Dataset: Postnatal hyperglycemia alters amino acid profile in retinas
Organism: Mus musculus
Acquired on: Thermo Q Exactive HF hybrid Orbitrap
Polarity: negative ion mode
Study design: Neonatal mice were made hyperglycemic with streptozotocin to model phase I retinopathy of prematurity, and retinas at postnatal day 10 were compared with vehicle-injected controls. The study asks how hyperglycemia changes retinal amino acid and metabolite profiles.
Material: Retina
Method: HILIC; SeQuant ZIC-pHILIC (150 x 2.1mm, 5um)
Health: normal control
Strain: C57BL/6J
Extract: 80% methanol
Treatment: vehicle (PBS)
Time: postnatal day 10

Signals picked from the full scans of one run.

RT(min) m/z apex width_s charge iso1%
0.89 82.0406 1.6e4 15 - -
0.89 222.8536 1.5e4 28 - -
0.96 94.9964 1.3e4 27 - -
0.99 91.0384 1.3e4 14 - -
1.03 106.0201 9.8e4 37 - -
1.03 107.0150 3.4e4 51 - -
1.05 91.0386 1.7e4 16 - -
1.08 121.0282 4.7e4 10 - -
1.10 198.9533 3.3e4 120 - -
1.17 165.0770 1.1e5 180 1 9
1.17 135.0300 1.0e5 59 - -
1.17 191.0928 1.0e5 148 - -
1.17 204.0881 9.7e4 152 - -
1.17 214.0725 9.5e4 26 - -
1.17 117.0194 9.3e4 54 - -
1.17 201.0772 9.3e4 23 - -
1.17 185.0823 9.2e4 42 - -
1.17 173.0458 9.0e4 57 - -
1.17 183.0665 8.9e4 41 - -
1.17 135.0551 8.7e4 54 - -
1.17 164.0817 8.5e4 160 - -
1.17 119.0602 7.8e4 106 - -
1.17 243.0993 7.7e4 136 - -
1.17 196.0618 7.7e4 14 - -
1.17 146.0347 7.6e4 56 - -
1.17 211.0728 7.4e4 88 - -
1.17 93.0082 7.3e4 113 - -
1.17 174.0661 7.2e4 24 - -
1.17 230.1039 6.9e4 90 - -
1.17 199.0727 6.9e4 90 - -
1.17 169.0507 6.7e4 11 - -
1.17 155.0351 6.7e4 5 - -
1.17 166.0609 6.7e4 112 - -
1.17 201.0884 6.6e4 27 - -
1.17 119.0238 6.2e4 18 - -
1.17 229.0835 6.2e4 101 - -
1.17 156.0555 6.1e4 51 - -
1.17 158.0711 5.9e4 60 - -
1.17 239.1043 5.7e4 105 - -
1.17 227.1042 5.6e4 24 - -
1.17 193.0721 5.3e4 73 - -
1.17 176.0818 5.2e4 141 - -
1.17 142.0398 4.9e4 11 - -
1.17 189.0883 4.8e4 136 - -
1.17 123.0663 4.8e4 84 - -
1.17 143.0351 4.6e4 18 - -
1.17 89.0133 4.5e4 12 - -
1.17 178.0610 4.5e4 18 - -
1.17 217.0834 4.4e4 87 - -
1.17 108.0320 4.3e4 139 - -
1.17 115.0289 4.3e4 7 - -
1.17 94.0399 4.2e4 58 - -
1.17 117.0445 4.2e4 11 - -
1.17 146.0460 4.1e4 56 - -
1.17 180.0767 4.0e4 103 - -
1.17 178.0723 3.8e4 113 - -
1.17 197.0570 3.7e4 19 - -
1.17 199.0615 3.7e4 11 - -
1.17 240.0883 3.7e4 9 - -
1.17 170.0460 3.6e4 54 - -
1.17 226.0838 3.4e4 60 - -
1.17 179.0927 3.3e4 69 - -
1.17 232.0832 3.2e4 36 - -
1.17 282.1104 3.2e4 20 - -
1.17 264.0997 3.2e4 24 - -
1.17 179.0565 3.2e4 12 - -
1.17 267.0995 3.1e4 9 - -
1.17 238.0839 3.0e4 16 - -
1.17 185.0458 3.0e4 9 - -
1.17 172.0505 3.0e4 11 - -
1.17 176.0930 3.0e4 22 - -
1.17 181.0508 2.9e4 14 - -
1.17 213.0773 2.8e4 14 - -
1.17 158.0347 2.7e4 23 - -
1.17 95.0603 2.7e4 110 - -
1.17 174.0409 2.6e4 7 - -
1.17 125.0707 2.5e4 148 - -
1.17 197.0822 2.5e4 24 - -
1.17 227.0678 2.4e4 14 - -
1.17 141.0194 2.3e4 8 - -
1.17 244.0833 2.3e4 33 - -
1.17 246.0990 2.2e4 11 - -
1.17 259.0941 2.1e4 9 - -
1.17 212.0568 2.1e4 18 - -
1.17 244.1197 2.0e4 36 - -
1.17 268.0947 2.0e4 16 - -
1.17 199.0979 1.9e4 15 - -
1.17 217.0722 1.8e4 22 - -
1.17 153.0769 1.8e4 83 - -
1.17 296.1260 1.7e4 68 - -
1.17 195.0665 1.7e4 46 - -
1.17 208.0618 1.6e4 16 - -
1.17 99.0551 1.6e4 127 - -
1.17 258.1103 1.5e4 93 - -
1.17 170.0712 1.5e4 53 - -
1.17 280.0946 1.5e4 12 - -
1.17 224.0681 1.5e4 18 - -
1.17 291.1106 1.4e4 25 - -
1.17 242.1151 1.4e4 12 - -
1.17 247.0942 1.4e4 52 - -
